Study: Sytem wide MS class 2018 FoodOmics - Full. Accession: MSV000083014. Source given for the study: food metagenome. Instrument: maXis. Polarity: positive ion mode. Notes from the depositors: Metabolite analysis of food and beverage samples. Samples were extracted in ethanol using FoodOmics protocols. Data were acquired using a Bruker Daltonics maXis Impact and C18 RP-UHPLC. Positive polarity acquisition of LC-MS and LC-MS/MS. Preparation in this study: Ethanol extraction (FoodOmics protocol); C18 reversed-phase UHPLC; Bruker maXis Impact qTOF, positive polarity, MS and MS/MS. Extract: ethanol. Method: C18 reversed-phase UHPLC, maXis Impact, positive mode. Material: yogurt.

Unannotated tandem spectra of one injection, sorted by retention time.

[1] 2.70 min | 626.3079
```
    478.9944 [4]
    541.0093 [13]
    559.0175 [5]
    622.0294 [6]
    623.0312 [100]
    624.0345 [27]
```

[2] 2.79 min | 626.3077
```
    478.9923 [4]
    540.0092 [5]
    541.0089 [11]
    559.0154 [6]
    622.0282 [7]
    623.0316 [100]
    624.0344 [25]
```

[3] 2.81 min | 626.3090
```
    541.0082 [11]
    622.0327 [6]
    623.0317 [100]
    624.0309 [23]
```

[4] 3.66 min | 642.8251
```
    70.0665 [4]
    155.0819 [22]
    205.0823 [9]
    241.1310 [5]
    284.1221 [5]
    302.1346 [100]
    303.1396 [12]
    528.2800 [7]
    629.3295 [4]
    640.3013 [5]
```

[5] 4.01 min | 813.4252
```
    86.0988 [9]
    147.0757 [6]
    148.0581 [7]
    155.0797 [26]
    185.1637 [14]
    213.1609 [8]
    229.1194 [7]
    244.1307 [29]
    246.1422 [6]
    247.1292 [26]
    256.1273 [21]
    284.1250 [100]
    285.1287 [18]
    369.2144 [25]
    397.2096 [35]
    398.2106 [14]
    442.7349 [8]
    468.2891 [6]
    492.2588 [10]
    496.2793 [17]
    497.2840 [9]
    528.2753 [7]
    625.3208 [10]
    626.3235 [6]
    633.8195 [19]
    634.3242 [6]
    642.3393 [14]
    643.3319 [41]
    644.3341 [14]
    657.3160 [13]
    658.3221 [6]
    690.3596 [15]
    690.8626 [15]
    691.3639 [8]
    739.8935 [9]
    770.4091 [11]
```

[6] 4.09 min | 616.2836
```
    84.0830 [10]
    120.0779 [10]
    129.1041 [14]
    157.0977 [14]
    157.1310 [12]
    189.0862 [50]
    217.0825 [36]
    218.0952 [12]
    264.1008 [10]
    274.1052 [46]
    300.1541 [9]
    308.1669 [16]
    325.1998 [15]
    327.1695 [10]
    331.9527 [19]
    345.1722 [16]
    351.9600 [13]
    355.1617 [15]
    373.1754 [17]
    393.9686 [43]
    413.9805 [16]
    415.9786 [12]
    455.9897 [21]
    475.9915 [22]
    477.9881 [58]
    502.2967 [15]
    539.2904 [9]
    540.0062 [100]
    555.3624 [86]
    556.3627 [26]
    557.3597 [9]
    558.0166 [62]
```

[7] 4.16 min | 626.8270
```
    120.0808 [7]
    129.1019 [9]
    147.1135 [4]
    170.0860 [6]
    198.1218 [7]
    199.1096 [5]
    204.1354 [13]
    216.1235 [12]
    217.1337 [17]
    221.1293 [13]
    226.1181 [5]
    227.1031 [6]
    245.1312 [5]
    246.1290 [4]
    251.1337 [5]
    261.1227 [5]
    269.1516 [16]
    279.1343 [8]
    311.9475 [5]
    326.1693 [10]
    351.2005 [7]
    394.9813 [6]
    460.7408 [6]
    471.2213 [4]
    478.9953 [5]
    479.9913 [4]
    541.0119 [14]
    542.0113 [14]
    560.0189 [6]
    570.2720 [5]
    584.8146 [8]
    585.3037 [7]
    622.0304 [6]
    623.0328 [42]
    624.0352 [100]
    625.0343 [12]
```

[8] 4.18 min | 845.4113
```
    70.0669 [6]
    129.1017 [5]
    159.0930 [6]
    183.1491 [93]
    184.1518 [10]
    188.0707 [16]
    205.0976 [20]
    211.1443 [62]
    212.1453 [9]
    268.1646 [10]
    318.1795 [19]
    319.1853 [6]
    337.1875 [4]
    342.1830 [4]
    355.1971 [8]
    415.2344 [74]
    416.2367 [20]
    417.2381 [4]
    484.2387 [7]
    546.2726 [7]
    598.2896 [4]
    629.2974 [4]
    648.8300 [4]
    677.8262 [5]
    678.3199 [7]
    686.8252 [5]
    687.3250 [4]
    729.3749 [4]
    729.8711 [4]
    734.8622 [4]
    743.3658 [15]
    743.8685 [11]
    744.3677 [4]
    814.3571 [5]
    836.9065 [4]
    845.4111 [100]
```

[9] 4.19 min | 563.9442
```
    70.0662 [10]
    84.0818 [4]
    129.1015 [11]
    130.0661 [4]
    144.0810 [5]
    146.0602 [27]
    159.0919 [18]
    183.1492 [67]
    184.1525 [8]
    188.0706 [100]
    189.0762 [9]
    205.0981 [18]
    211.1439 [16]
    212.1447 [4]
    268.1638 [8]
    337.1881 [6]
    355.2011 [5]
    484.2448 [4]
```

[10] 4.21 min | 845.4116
```
    70.0662 [11]
    86.0971 [4]
    159.0921 [5]
    183.1491 [100]
    184.1538 [16]
    188.0703 [16]
    205.0992 [11]
    211.1449 [58]
    212.1468 [10]
    268.1640 [12]
    318.1815 [15]
    319.1817 [4]
    342.1806 [5]
    355.1942 [5]
    388.1456 [6]
    415.2341 [60]
    416.2377 [26]
    462.2368 [5]
    484.2400 [4]
    485.2390 [4]
    546.2661 [4]
    564.2768 [4]
    629.2867 [4]
    638.2885 [5]
    648.8284 [6]
    677.8364 [4]
    678.3291 [4]
    686.8221 [5]
    705.3598 [4]
    743.3671 [6]
    743.8751 [5]
    744.3630 [6]
    815.3470 [5]
    836.9038 [4]
    845.4091 [74]
```

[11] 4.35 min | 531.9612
```
    70.0665 [6]
    84.0822 [6]
    103.0542 [5]
    120.0808 [100]
    121.0831 [10]
    129.1020 [31]
    141.1032 [13]
    169.0981 [18]
    186.1241 [11]
    199.1068 [18]
    217.1335 [29]
    218.1369 [7]
    219.1485 [47]
    220.1537 [8]
    227.1028 [28]
    228.1066 [5]
    240.1334 [10]
    245.1283 [9]
    246.1811 [7]
    247.1440 [18]
    315.1663 [4]
    326.1700 [13]
    333.1931 [6]
    374.1736 [4]
    462.2343 [5]
    516.7889 [9]
    517.2913 [6]
```

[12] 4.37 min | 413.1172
```
    233.0516 [16]
    251.0630 [30]
    269.0730 [31]
    270.0782 [4]
    287.0845 [100]
    288.0874 [14]
    289.0842 [8]
    305.0947 [44]
    306.0983 [7]
    341.0980 [11]
    343.1055 [4]
    359.1056 [23]
```

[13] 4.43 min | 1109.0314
```
    70.0662 [6]
    183.1506 [18]
    184.1051 [7]
    203.0654 [8]
    205.0957 [11]
    211.1447 [30]
    212.1038 [38]
    229.1568 [10]
    300.1903 [6]
    316.1510 [10]
    318.1809 [9]
    325.1908 [6]
    365.1074 [5]
    413.2018 [9]
    415.2356 [100]
    416.2310 [23]
    417.2436 [7]
    422.2416 [11]
    511.2079 [6]
    527.2450 [8]
    546.2734 [8]
    624.3018 [6]
    737.3870 [8]
    845.4061 [8]
    845.9050 [8]
    848.9036 [5]
    876.4592 [6]
    950.9521 [41]
    951.4537 [30]
    951.9624 [18]
    952.4657 [10]
    952.9652 [6]
    1006.4787 [7]
    1006.9623 [6]
    1007.9955 [6]
    1109.0295 [41]
```

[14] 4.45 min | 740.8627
```
    70.0672 [5]
    102.0531 [4]
    120.0829 [6]
    129.1030 [12]
    166.0846 [11]
    167.0846 [6]
    181.0973 [5]
    183.1498 [7]
    185.0918 [12]
    188.0705 [18]
    197.1293 [4]
    205.0991 [5]
    209.0926 [12]
    212.1034 [11]
    217.1328 [23]
    226.1541 [26]
    227.1575 [4]
    233.0957 [23]
    235.0905 [4]
    245.1291 [9]
    261.0930 [12]
    263.1395 [100]
    264.1465 [19]
    326.1716 [9]
    358.1480 [5]
    389.2180 [8]
    392.1810 [10]
    489.2423 [5]
    551.3143 [4]
    585.3423 [5]
    588.3018 [5]
    610.8247 [12]
    611.3228 [7]
    633.3397 [7]
    714.3800 [11]
    715.3742 [4]
```

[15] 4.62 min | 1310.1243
```
    141.1026 [3]
    169.0990 [3]
    183.1475 [8]
    185.0897 [3]
    205.0991 [3]
    211.1450 [12]
    256.1306 [5]
    318.1825 [4]
    403.1993 [4]
    415.2340 [50]
    416.2365 [15]
    419.1931 [5]
    490.2312 [6]
    534.2207 [7]
    546.2749 [7]
    587.2490 [5]
    605.2567 [26]
    606.2576 [8]
    629.2903 [4]
    647.3172 [4]
    690.3442 [11]
    691.3514 [6]
    700.3310 [6]
    718.3404 [36]
    719.3466 [17]
    720.3425 [5]
    929.4378 [6]
    930.4355 [4]
    1102.5146 [4]
    1103.0173 [4]
    1103.5168 [3]
    1139.5631 [4]
    1207.5789 [3]
    1208.1000 [3]
    1301.1040 [4]
    1310.1238 [100]
```

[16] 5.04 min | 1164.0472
```
    120.0820 [27]
    136.0754 [53]
    159.0927 [16]
    169.1324 [19]
    183.1495 [40]
    188.0691 [23]
    197.1292 [14]
    205.0984 [16]
    211.1465 [35]
    212.1025 [13]
    231.1699 [17]
    258.1074 [19]
    292.1345 [13]
    313.1515 [14]
    415.2347 [100]
    416.2367 [22]
    421.1709 [12]
    422.2361 [12]
    441.3079 [33]
    534.2189 [18]
    662.2911 [14]
    730.9492 [18]
    731.4517 [22]
    731.9533 [12]
    733.3272 [18]
    876.4046 [23]
    896.4073 [14]
    947.4497 [15]
    951.4597 [12]
    1059.4631 [12]
    1060.4636 [15]
    1094.6714 [16]
    1151.6971 [19]
    1152.6973 [19]
    1158.5269 [41]
    1159.5304 [20]
```

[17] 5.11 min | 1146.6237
```
    86.0967 [45]
    120.0807 [99]
    136.0755 [100]
    169.1337 [61]
    183.1485 [41]
    197.1290 [52]
    226.1195 [49]
    231.1715 [91]
    258.1087 [38]
    278.1491 [38]
    292.1291 [52]
    296.1611 [40]
    354.2129 [39]
    367.2340 [38]
    395.2282 [58]
    441.3072 [73]
    615.8708 [38]
    693.8411 [60]
    694.3406 [50]
    730.9551 [67]
    731.4537 [75]
    798.9067 [86]
    799.4066 [93]
    799.9121 [41]
    806.9083 [51]
    807.4099 [38]
    946.9854 [38]
    996.0201 [39]
    996.5226 [53]
    1004.0181 [41]
    1070.0392 [37]
    1094.6709 [59]
    1135.5729 [45]
    1143.0732 [37]
    1143.5742 [60]
    1144.0767 [38]
```

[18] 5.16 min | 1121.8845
```
    86.0968 [42]
    120.0807 [69]
    136.0755 [89]
    169.1338 [96]
    183.1501 [42]
    185.1651 [61]
    197.1289 [93]
    211.1451 [53]
    213.1597 [74]
    231.1710 [63]
    258.1085 [40]
    292.1295 [60]
    310.2137 [100]
    354.2133 [39]
    421.1726 [74]
    441.3081 [88]
    615.8709 [47]
    616.3739 [35]
    730.9528 [98]
    731.4539 [97]
    731.9561 [43]
    743.7447 [54]
    744.0775 [55]
    744.4145 [47]
    793.1046 [38]
    830.4636 [37]
    830.7980 [47]
    831.1282 [36]
    868.4943 [34]
    1008.5474 [73]
    1008.8799 [67]
    1009.2134 [44]
    1094.6742 [52]
    1095.6713 [43]
    1115.1133 [39]
    1115.6158 [45]
```

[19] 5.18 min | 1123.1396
```
    86.0972 [35]
    120.0811 [61]
    136.0754 [85]
    169.1338 [82]
    185.1655 [49]
    197.1292 [81]
    211.1445 [42]
    213.1597 [64]
    231.1715 [66]
    258.1083 [37]
    292.1300 [52]
    310.2141 [84]
    354.2148 [32]
    421.1731 [55]
    441.3070 [100]
    615.8727 [45]
    616.3716 [29]
    673.3610 [37]
    730.9539 [88]
    731.4534 [65]
    731.9572 [30]
    743.7451 [48]
    744.0799 [62]
    744.4161 [44]
    793.1028 [33]
    830.4638 [30]
    830.7946 [54]
    831.1299 [38]
    868.4933 [39]
    1008.2098 [41]
    1008.5450 [57]
    1008.8802 [54]
    1009.2137 [40]
    1094.6721 [59]
    1095.6760 [32]
    1115.6144 [38]
```

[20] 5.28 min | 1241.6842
```
    136.0762 [37]
    169.1341 [42]
    183.1486 [29]
    211.1441 [41]
    231.1701 [37]
    233.1293 [36]
    292.1299 [39]
    441.3077 [92]
    613.8043 [36]
    649.3224 [76]
    649.8253 [46]
    722.8569 [45]
    723.3567 [31]
    730.9536 [80]
    731.4557 [56]
    731.9577 [35]
    734.3734 [74]
    734.8761 [47]
    779.3990 [39]
    779.8986 [37]
    807.9093 [67]
    808.4088 [57]
    864.4500 [81]
    864.9509 [67]
    865.4544 [45]
    920.9949 [49]
    921.4940 [62]
    921.9933 [29]
    1002.5248 [32]
    1094.6718 [39]
    1131.0770 [70]
    1131.5750 [83]
    1132.0829 [44]
    1151.6910 [100]
    1152.6971 [62]
    1241.6826 [51]
```

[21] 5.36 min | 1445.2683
```
    136.0768 [31]
    169.1341 [23]
    197.1285 [23]
    211.1436 [30]
    217.1338 [52]
    226.1558 [47]
    231.1711 [39]
    233.0948 [37]
    245.1291 [42]
    261.0925 [29]
    328.1679 [19]
    358.1420 [19]
    395.2297 [28]
    441.3058 [73]
    479.7592 [21]
    505.2107 [19]
    526.2704 [21]
    615.8729 [31]
    633.3377 [26]
    672.4142 [29]
    672.9113 [22]
    673.3351 [21]
    714.3820 [26]
    730.9532 [100]
    731.4570 [79]
    731.9551 [38]
    893.4267 [32]
    898.5440 [27]
    997.9637 [19]
    998.4620 [19]
    1094.6663 [50]
    1095.6765 [29]
    1151.6901 [86]
    1152.6989 [57]
    1218.5812 [39]
    1264.7719 [22]
```

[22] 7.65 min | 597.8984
```
    89.0617 [63]
    133.0859 [100]
    144.0742 [34]
    155.1002 [15]
    166.0883 [20]
    177.1126 [49]
    188.1053 [24]
    221.1394 [17]
    299.1269 [17]
    333.1865 [33]
    377.2126 [20]
```

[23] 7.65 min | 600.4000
```
    124.0802 [30]
    133.0864 [69]
    144.0764 [100]
    177.1122 [68]
    283.2670 [27]
    299.1305 [26]
    333.1943 [51]
    357.2328 [25]
    377.1992 [26]
    597.3766 [73]
    597.8710 [54]
```

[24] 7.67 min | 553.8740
```
    89.0600 [57]
    102.0687 [22]
    133.0848 [100]
    144.0751 [33]
    155.1007 [25]
    177.1128 [37]
    184.0764 [24]
    333.1958 [29]
    367.3233 [31]
    377.2150 [25]
```

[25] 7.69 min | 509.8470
```
    89.0601 [69]
    111.0721 [18]
    133.0850 [100]
    177.1134 [33]
    251.0795 [17]
    289.1647 [19]
```

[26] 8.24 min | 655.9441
```
    133.0844 [100]
    166.0891 [55]
    333.1897 [49]
```

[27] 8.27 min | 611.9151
```
    89.0599 [95]
    102.0692 [48]
    133.0863 [100]
    166.0939 [46]
    177.1137 [75]
    210.1151 [72]
    333.1880 [51]
    377.2158 [64]
```

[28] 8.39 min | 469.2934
```
    343.2246 [44]
    345.2323 [7]
    368.3581 [5]
    467.3300 [6]
    469.2925 [100]
```

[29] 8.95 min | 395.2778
```
    145.0851 [11]
    184.0728 [20]
    236.2385 [10]
    285.2459 [19]
    286.2487 [4]
    303.1835 [4]
    395.2772 [100]
```

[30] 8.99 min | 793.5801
```
    184.0738 [27]
    185.0773 [8]
    395.2767 [40]
    396.2852 [6]
    421.2932 [100]
    422.2959 [24]
    605.5474 [7]
```

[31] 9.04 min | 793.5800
```
    184.0736 [22]
    395.2789 [30]
    396.2790 [5]
    421.2929 [100]
    422.2965 [28]
    605.5547 [6]
```

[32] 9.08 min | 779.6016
```
    184.0732 [15]
    381.2983 [12]
    421.2926 [100]
    422.2967 [30]
```

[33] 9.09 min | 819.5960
```
    184.0715 [17]
    184.0985 [4]
    421.2939 [100]
    422.2966 [28]
    423.3043 [6]
    633.5873 [6]
    634.5942 [5]
```

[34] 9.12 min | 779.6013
```
    138.0582 [4]
    146.9832 [12]
    184.0727 [49]
    264.2687 [5]
    381.2982 [14]
    382.3059 [5]
    385.2386 [4]
    409.2914 [4]
    421.2935 [100]
    422.2975 [32]
    592.5362 [5]
    599.5073 [6]
    723.4945 [8]
```

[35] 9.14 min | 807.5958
```
    184.0727 [5]
    409.2921 [80]
    410.2974 [20]
    421.2931 [100]
    422.2976 [27]
    423.2987 [4]
```

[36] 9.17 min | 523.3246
```
    159.0658 [3]
    365.2697 [13]
    366.2701 [6]
    381.3020 [13]
    382.3030 [6]
    403.2824 [12]
    404.2875 [5]
    463.3012 [82]
    464.3052 [24]
    465.3211 [4]
    523.3253 [100]
```

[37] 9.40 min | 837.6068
```
    327.2541 [5]
    423.3089 [34]
    424.3106 [10]
    435.3080 [13]
    436.3138 [4]
    437.2878 [100]
    438.2925 [28]
    439.2928 [4]
```

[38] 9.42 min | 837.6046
```
    321.2048 [4]
    327.2542 [4]
    423.3089 [29]
    424.3127 [5]
    435.3062 [6]
    437.2887 [100]
    438.2914 [25]
    439.2943 [6]
```

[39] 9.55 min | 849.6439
```
    423.3084 [42]
    424.3117 [10]
    449.3251 [100]
    450.3277 [34]
    451.3316 [4]
```

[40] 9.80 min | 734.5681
```
    184.0737 [100]
    185.0784 [7]
    734.5640 [10]
```
